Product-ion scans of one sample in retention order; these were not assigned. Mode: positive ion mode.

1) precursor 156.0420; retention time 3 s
72.9378, 42%
73.9380, 2%
74.0970, 18%
90.9481, 20%
108.9587, 5%
113.9639, 61%
114.9649, 4%
115.9642, 7%
130.0630, 12%
131.9743, 38%
132.9762, 2%
133.9743, 2%
156.0420, 100%

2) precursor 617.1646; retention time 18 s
98.9759, 12%
158.9963, 15%
170.9962, 13%
173.0118, 16%
177.0072, 11%
185.0123, 17%
201.0073, 16%
203.0233, 18%
219.0179, 12%
249.0284, 11%
279.0381, 11%
291.0387, 18%
293.0538, 64%
309.0490, 25%
311.0646, 100%
383.0865, 11%
455.1062, 18%
617.1642, 68%

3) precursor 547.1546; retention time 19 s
98.9756, 3%
158.9964, 6%
161.0120, 3%
173.0122, 7%
177.0067, 4%
185.0122, 8%
191.0225, 5%
201.0072, 3%
203.0224, 6%
221.0332, 6%
239.0439, 3%
249.0284, 3%
251.0439, 5%
293.0541, 50%
311.0647, 100%
312.0678, 5%
334.0804, 5%
547.1550, 20%

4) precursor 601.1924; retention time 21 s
66.0769, 4%
102.8950, 5%
130.0490, 6%
148.0607, 6%
175.0461, 5%
223.0646, 8%
225.9849, 5%
277.0757, 8%
295.0870, 19%
350.4069, 5%
365.0767, 7%
367.1098, 7%
407.8465, 7%
439.1336, 14%
455.1071, 18%
456.3635, 5%
601.1942, 100%

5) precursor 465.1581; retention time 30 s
113.8764, 4%
140.0684, 12%
268.2982, 5%
465.1579, 100%

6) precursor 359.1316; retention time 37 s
70.0658, 7%
72.0816, 9%
84.0813, 11%
86.0970, 11%
174.9611, 5%
185.1646, 8%
198.7873, 5%
250.8091, 6%
289.1395, 7%
331.0961, 6%
359.1308, 100%

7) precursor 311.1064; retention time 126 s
55.0550, 8%
211.0539, 35%
311.1062, 100%

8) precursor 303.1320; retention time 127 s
72.0814, 15%
81.0165, 5%
143.1179, 25%
303.1316, 100%

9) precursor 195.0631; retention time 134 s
58.0658, 43%
84.9603, 6%
107.0501, 6%
135.0440, 100%
136.0477, 12%
151.0865, 6%
195.0631, 6%

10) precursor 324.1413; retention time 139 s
70.0658, 5%
86.0969, 6%
131.0524, 46%
193.1085, 36%
194.1111, 6%
211.9918, 6%
212.0513, 6%
263.1225, 5%
292.1547, 7%
296.1959, 8%
324.1420, 100%

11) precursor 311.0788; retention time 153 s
77.9697, 1%
79.0284, 1%
81.0703, 1%
84.0811, 1%
95.0860, 1%
107.0858, 2%
131.0856, 1%
133.1013, 1%
195.1167, 1%
199.9228, 1%
237.1231, 1%
251.1792, 2%
293.1343, 2%
293.1878, 1%
298.7607, 1%
311.0786, 100%

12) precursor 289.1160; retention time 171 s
70.0654, 40%
95.0854, 78%
107.0859, 56%
155.9921, 48%
164.0532, 58%
174.0873, 66%
177.1517, 48%
271.2055, 100%

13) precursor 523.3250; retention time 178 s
60.9065, 2%
70.0655, 3%
74.0972, 5%
116.8445, 3%
140.0682, 100%
141.0714, 10%
314.7298, 3%
523.3234, 25%

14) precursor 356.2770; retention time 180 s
91.0545, 4%
117.8816, 4%
149.0724, 3%
153.0551, 8%
172.1070, 4%
281.8245, 4%
356.2770, 100%

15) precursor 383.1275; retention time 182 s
167.9924, 3%
261.7450, 3%
273.1595, 9%
293.2510, 4%
301.1543, 100%
302.1570, 10%

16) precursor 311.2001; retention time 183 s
67.0549, 9%
81.0702, 12%
85.0652, 9%
105.0702, 13%
119.0855, 12%
131.0856, 14%
133.1014, 13%
145.1013, 14%
157.1011, 11%
159.1169, 13%
183.1166, 14%
209.1328, 10%
229.1228, 9%
251.1787, 14%
265.1955, 14%
293.1390, 9%
293.1718, 19%
311.2032, 100%

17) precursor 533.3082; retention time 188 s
53.0606, 3%
56.0702, 4%
164.8777, 5%
245.9893, 5%
248.0657, 16%
382.7088, 6%
533.3105, 100%

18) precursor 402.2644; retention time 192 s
85.0843, 5%
99.0445, 7%
130.0861, 7%
279.1176, 8%
284.7840, 7%
367.2280, 8%
384.2535, 10%
402.2608, 100%

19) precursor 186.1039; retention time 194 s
79.0216, 3%
81.0705, 2%
91.0546, 3%
95.0166, 3%
128.0623, 4%
143.0853, 7%
144.9085, 2%
145.0647, 6%
145.1019, 4%
157.1014, 2%
159.0808, 2%
159.1168, 4%
186.1040, 100%

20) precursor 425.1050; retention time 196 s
180.1020, 3%
200.0593, 6%
218.0499, 3%
236.0595, 17%
238.0767, 3%
254.0699, 100%
255.0729, 4%
256.0846, 3%
272.0796, 17%
343.1324, 27%
361.1434, 95%
362.1478, 8%
379.1540, 43%
380.1570, 3%
384.1596, 6%
402.1727, 3%

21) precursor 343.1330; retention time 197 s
145.1020, 3%
182.0495, 3%
200.0592, 5%
210.0800, 7%
218.0491, 3%
224.0591, 8%
224.1630, 3%
236.0589, 20%
238.0750, 4%
242.0666, 3%
254.0698, 100%
255.0739, 6%
259.0735, 3%
272.0800, 12%
277.0860, 4%
319.1308, 4%
325.1513, 6%
343.1311, 15%

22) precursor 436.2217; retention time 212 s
55.0551, 4%
81.0705, 4%
83.0862, 12%
95.0858, 5%
109.1013, 5%
119.0863, 5%
121.1013, 3%
126.0913, 10%
146.0594, 4%
159.1168, 4%
311.1025, 5%
311.1391, 100%
312.1416, 5%
349.1314, 8%
367.1431, 17%
418.2321, 4%
431.1049, 4%
436.2255, 14%

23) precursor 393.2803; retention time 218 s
81.0705, 21%
95.0863, 12%
105.0702, 18%
109.1015, 18%
145.1008, 13%
147.1170, 11%
157.1010, 9%
159.1173, 14%
171.1169, 9%
183.1169, 10%
209.1326, 9%
223.1492, 9%
239.1434, 9%
357.2422, 9%
362.1585, 12%
375.2153, 10%
375.2688, 16%
393.2787, 100%

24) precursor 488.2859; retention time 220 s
110.0716, 8%
178.0975, 26%
180.1015, 3%
184.1082, 7%
196.1081, 100%
197.1118, 4%
488.2871, 21%

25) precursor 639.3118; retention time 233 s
55.0649, 5%
120.8564, 5%
140.0683, 8%
212.0657, 64%
224.0658, 90%
337.1512, 7%
345.1554, 100%
346.1565, 7%
389.1445, 53%
390.1474, 6%
470.2395, 22%
514.2294, 34%
639.3169, 11%

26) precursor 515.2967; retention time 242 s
124.0419, 4%
180.1013, 6%
453.2948, 4%
478.1707, 2%
497.2898, 13%
515.2912, 100%

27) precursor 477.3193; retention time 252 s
69.0707, 72%
71.0498, 36%
81.0704, 86%
95.0859, 88%
107.0859, 80%
109.1016, 79%
119.0855, 83%
125.0968, 40%
133.1013, 61%
145.1015, 83%
147.1165, 88%
157.1009, 50%
171.1180, 41%
183.1170, 52%
186.1590, 38%
304.8437, 44%
394.0634, 41%
459.2707, 100%

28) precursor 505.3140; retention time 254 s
73.9249, 5%
81.0706, 5%
105.0710, 5%
109.1015, 11%
119.0851, 7%
121.1016, 8%
187.1105, 5%
187.1485, 5%
385.6605, 6%
443.3112, 7%
487.3045, 18%
505.3097, 100%

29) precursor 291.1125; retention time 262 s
289.0969, 100%
291.1125, 77%

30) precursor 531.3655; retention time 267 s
110.0718, 7%
133.1014, 4%
156.0771, 9%
243.2272, 4%
345.2375, 7%
363.2502, 7%
367.1067, 5%
531.3710, 100%

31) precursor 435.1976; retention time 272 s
67.0551, 6%
81.0704, 12%
93.0705, 8%
95.0860, 9%
105.0703, 7%
109.1014, 14%
119.0854, 8%
121.1015, 12%
133.1016, 6%
135.1168, 6%
145.1013, 8%
147.1169, 9%
159.1167, 8%
185.1320, 6%
211.1484, 6%
398.3150, 8%
417.1870, 13%
435.1952, 100%

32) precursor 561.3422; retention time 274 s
89.0600, 7%
94.9771, 7%
104.9391, 7%
140.0681, 15%
150.1192, 7%
199.1779, 7%
324.7731, 8%
543.3323, 13%
556.2699, 7%
561.3394, 100%

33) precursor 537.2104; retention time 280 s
69.0343, 2%
78.9306, 1%
117.8432, 1%
125.9361, 10%
142.9391, 11%
184.9490, 4%
417.2608, 6%
435.1080, 2%
457.2533, 2%
500.0139, 2%
510.1610, 2%
537.2102, 100%

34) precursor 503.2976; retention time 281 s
59.0269, 9%
61.0574, 8%
64.0323, 8%
81.0702, 11%
109.1016, 15%
153.8129, 9%
191.7887, 10%
485.2874, 18%
503.2941, 100%

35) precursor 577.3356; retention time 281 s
65.9239, 5%
114.1351, 7%
140.0680, 16%
577.3345, 100%

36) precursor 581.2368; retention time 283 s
72.0497, 4%
74.8977, 4%
83.9410, 5%
125.9363, 11%
129.1052, 5%
142.8913, 5%
142.9387, 9%
152.8168, 5%
160.9202, 4%
169.9614, 6%
212.9798, 8%
228.9758, 6%
301.0340, 7%
461.2822, 7%
486.6737, 6%
493.4679, 6%
581.2337, 100%

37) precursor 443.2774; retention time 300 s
81.0705, 20%
93.0704, 19%
95.0861, 34%
105.0704, 16%
107.0857, 13%
109.1013, 31%
121.1014, 20%
133.1017, 14%
135.1168, 15%
145.1009, 13%
147.1166, 15%
149.0959, 64%
159.1169, 16%
161.1319, 13%
171.1165, 12%
189.1268, 13%
425.3032, 14%
443.2732, 100%

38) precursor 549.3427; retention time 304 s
133.0885, 2%
134.0965, 22%
180.1018, 100%
181.1047, 4%
257.1646, 31%
305.1846, 4%

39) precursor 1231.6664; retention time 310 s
224.0592, 10%
242.0699, 5%
254.0696, 2%
331.1317, 9%
349.1430, 100%
350.1461, 6%
361.1429, 3%
367.1537, 44%
368.1577, 3%
372.1593, 5%
385.1434, 9%
456.2177, 8%
510.2269, 11%
635.3115, 4%

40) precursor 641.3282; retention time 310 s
180.1015, 3%
202.0834, 2%
212.0656, 35%
224.0656, 100%
225.0691, 5%
315.1676, 20%
337.1494, 74%
338.1529, 5%
349.1500, 13%
350.1511, 3%
355.1595, 7%
641.3275, 3%

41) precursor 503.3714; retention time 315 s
55.9669, 3%
58.8930, 2%
82.0182, 3%
95.0856, 3%
105.1007, 3%
107.0858, 5%
109.1012, 3%
133.1011, 3%
141.0730, 4%
424.7863, 3%
485.2702, 4%
485.3291, 6%
503.3716, 100%

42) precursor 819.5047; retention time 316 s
429.2286, 15%
447.2415, 100%
448.2433, 11%
465.2510, 4%
470.2562, 4%
648.0665, 2%
657.4359, 2%

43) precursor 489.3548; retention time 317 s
81.0704, 6%
86.0969, 11%
93.0705, 4%
95.0855, 5%
107.0860, 10%
109.1016, 9%
121.1018, 5%
132.1019, 11%
135.1168, 5%
145.1017, 4%
147.1162, 6%
171.1168, 4%
185.1324, 5%
339.2721, 4%
427.3198, 6%
447.2376, 4%
471.3083, 6%
489.3511, 100%

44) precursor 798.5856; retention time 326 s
54.9430, 3%
82.9655, 3%
116.1302, 3%
117.8974, 4%
145.1010, 14%
160.8873, 3%
201.1632, 6%
207.8137, 3%
309.2577, 60%
310.2604, 6%
337.2517, 18%
355.2627, 59%
356.2653, 7%
373.2736, 96%
374.2782, 9%
391.2837, 100%
392.2885, 11%
566.2123, 4%

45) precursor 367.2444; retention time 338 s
81.0707, 6%
94.0930, 7%
107.0863, 7%
113.0963, 7%
123.1169, 6%
173.1329, 12%
201.1665, 7%
225.1632, 7%
263.2520, 7%
367.2451, 100%

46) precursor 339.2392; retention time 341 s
55.0549, 13%
81.0703, 15%
107.0863, 14%
108.1177, 14%
119.0856, 18%
121.1014, 19%
133.1017, 20%
149.1333, 18%
150.1313, 12%
159.1175, 15%
175.1487, 15%
248.9749, 15%
306.9429, 12%
320.2271, 28%
321.2575, 41%
339.2408, 100%

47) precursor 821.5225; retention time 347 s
429.2317, 27%
430.2327, 5%
447.2413, 100%
448.2445, 20%
449.2549, 3%
465.2540, 9%
531.9508, 2%
625.3858, 2%
640.6880, 2%
685.3074, 2%

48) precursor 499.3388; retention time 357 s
63.0887, 5%
66.0154, 5%
93.0710, 6%
149.1384, 6%
161.1456, 8%
277.2489, 7%
363.7062, 8%
499.3408, 100%

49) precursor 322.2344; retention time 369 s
67.0550, 4%
117.8454, 3%
218.0493, 5%
322.2350, 100%

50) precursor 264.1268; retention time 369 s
56.9655, 17%
57.0705, 3%
74.9174, 3%
81.0704, 4%
93.0703, 5%
95.0860, 5%
116.1379, 4%
149.0959, 5%
149.1319, 3%
157.0380, 3%
223.0985, 6%
241.1106, 94%
242.1142, 9%
259.1212, 100%
260.1232, 5%

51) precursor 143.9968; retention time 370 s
56.9655, 15%
62.9298, 6%
70.0132, 11%
79.0184, 100%
84.9602, 75%
88.0236, 93%
91.0280, 3%
97.0291, 7%
102.9705, 20%
103.9556, 4%
116.0020, 4%
116.9722, 4%
120.9647, 5%
120.9806, 10%
121.9663, 25%
122.0193, 48%
128.0621, 5%
134.0123, 5%

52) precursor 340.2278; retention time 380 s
57.0471, 4%
67.0552, 5%
81.9568, 4%
83.0859, 5%
95.0862, 8%
119.9267, 5%
133.1010, 6%
135.1172, 5%
143.8662, 5%
340.2281, 100%

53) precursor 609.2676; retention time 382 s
51.9645, 3%
125.9357, 23%
141.9305, 6%
142.9389, 17%
184.9492, 9%
212.9790, 7%
228.9755, 9%
257.0071, 15%
273.0015, 7%
302.0907, 4%
345.0584, 8%
346.3187, 4%
489.3168, 9%
523.1627, 5%
609.2676, 100%

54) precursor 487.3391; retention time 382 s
57.0706, 8%
61.0183, 9%
71.0863, 13%
81.0703, 11%
89.0602, 15%
93.0698, 12%
95.0862, 10%
121.1013, 10%
189.0522, 29%
487.3343, 100%

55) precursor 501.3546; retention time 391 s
80.9481, 3%
277.9033, 3%
501.3529, 100%

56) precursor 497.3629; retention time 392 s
56.0703, 2%
68.9681, 2%
215.1604, 2%
268.9681, 2%
329.2460, 5%
345.2393, 14%
413.3062, 3%
433.3396, 13%
497.3607, 100%

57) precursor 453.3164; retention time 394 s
109.1014, 7%
115.0371, 28%
250.9490, 6%
294.9157, 5%
453.3229, 100%

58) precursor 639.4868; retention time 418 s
321.2097, 30%
322.2125, 2%
339.2203, 100%
340.2232, 7%
357.2308, 70%
358.2330, 6%
362.2373, 2%
375.2420, 12%
380.2467, 7%
639.4852, 4%

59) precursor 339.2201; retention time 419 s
56.9655, 3%
321.2093, 42%
339.2204, 100%

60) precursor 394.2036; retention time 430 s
126.1388, 4%
186.1502, 4%
351.1624, 18%
353.1769, 29%
369.1744, 6%
371.1874, 100%
372.1927, 14%
394.2010, 9%

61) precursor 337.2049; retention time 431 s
84.9783, 19%
107.0858, 24%
117.8927, 21%
164.0711, 21%
279.8802, 28%
312.7050, 22%
333.3822, 23%
337.2031, 100%

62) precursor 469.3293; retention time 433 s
50.0312, 4%
50.9793, 4%
67.9165, 4%
130.0955, 5%
469.3240, 100%

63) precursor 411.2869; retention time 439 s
69.9386, 4%
107.0860, 7%
109.1020, 4%
149.0959, 6%
241.1122, 5%
259.1222, 6%
259.1673, 11%
268.9507, 4%
327.2299, 14%
359.7662, 4%
389.2028, 6%
407.2147, 4%
411.2848, 100%

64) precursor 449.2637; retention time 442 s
53.9787, 5%
73.9682, 7%
93.0089, 6%
270.9638, 8%
299.1938, 30%
349.1226, 7%
449.2635, 100%

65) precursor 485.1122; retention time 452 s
484.3824, 9%
485.1128, 100%
485.3087, 32%
485.3704, 8%

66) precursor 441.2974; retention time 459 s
81.0704, 10%
83.0862, 7%
95.0860, 8%
109.1014, 16%
123.1160, 8%
132.1008, 9%
133.1010, 12%
135.1171, 11%
159.1163, 8%
175.1479, 8%
203.8056, 7%
239.2014, 6%
293.0414, 7%
295.8840, 8%
346.0476, 8%
348.0166, 7%
441.2944, 100%

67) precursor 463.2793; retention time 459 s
50.4735, 4%
52.8836, 5%
59.2212, 5%
68.3500, 4%
68.6760, 5%
72.2595, 5%
77.2249, 5%
86.3010, 5%
176.2703, 5%
285.4724, 5%
291.2844, 6%
299.1962, 32%
463.2776, 100%

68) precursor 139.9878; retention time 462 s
56.9656, 4%
57.9355, 15%
72.9378, 3%
74.0971, 24%
98.9617, 7%
113.9640, 4%
114.0897, 2%
116.9721, 100%
139.9876, 7%

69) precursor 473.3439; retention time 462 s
64.9780, 6%
88.9518, 6%
99.0265, 37%
127.1387, 7%
134.1548, 6%
141.0732, 100%
159.0837, 25%
246.1246, 6%
257.2253, 10%
263.8988, 7%
353.6688, 7%
437.8330, 7%
473.3494, 11%

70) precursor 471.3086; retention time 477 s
89.0251, 5%
177.1100, 5%
225.8529, 5%
471.3085, 100%

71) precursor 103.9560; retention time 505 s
58.0659, 30%
60.0817, 3%
62.9298, 100%

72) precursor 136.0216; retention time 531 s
67.0551, 3%
84.0451, 4%
85.0071, 3%
91.0544, 4%
94.0653, 4%
95.0610, 4%
109.0763, 8%
136.0216, 100%

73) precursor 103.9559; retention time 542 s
58.0659, 14%
62.9298, 100%

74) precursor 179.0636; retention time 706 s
83.9304, 4%
96.9380, 11%
102.9486, 10%
114.9486, 7%
118.9434, 4%
119.0492, 6%
126.9721, 7%
132.9588, 18%
137.9639, 12%
138.0914, 4%
138.1027, 6%
140.9514, 4%
141.9592, 12%
142.9673, 7%
144.9821, 8%
155.9747, 100%
156.9744, 7%
179.0639, 41%

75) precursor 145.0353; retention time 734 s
62.9298, 2%
84.9603, 14%
97.0081, 8%
102.9706, 3%
104.0091, 2%
121.9664, 11%
122.0195, 100%
145.0354, 5%

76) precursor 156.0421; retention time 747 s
72.9378, 71%
73.9382, 4%
74.0971, 12%
90.9482, 32%
91.9486, 2%
108.9587, 7%
113.9640, 100%
114.9656, 9%
115.9643, 8%
130.0633, 10%
131.9744, 65%
132.9585, 2%
132.9756, 5%
133.9746, 3%
149.9845, 2%
156.0421, 80%

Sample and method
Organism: Rattus norvegicus
MS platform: Q Exactive
Method: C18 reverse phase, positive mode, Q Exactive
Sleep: ad libitum
Material: feces
Treatment: prebiotic diet (GOS and polydextrose)
Strain: Sprague Dawley
Extract: methanol-water methanol-water (1:1)
Time: time point 3
Latitude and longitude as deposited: 42.06 N, 87.67 W
Dataset: ONR Primary - Stool and Plasma
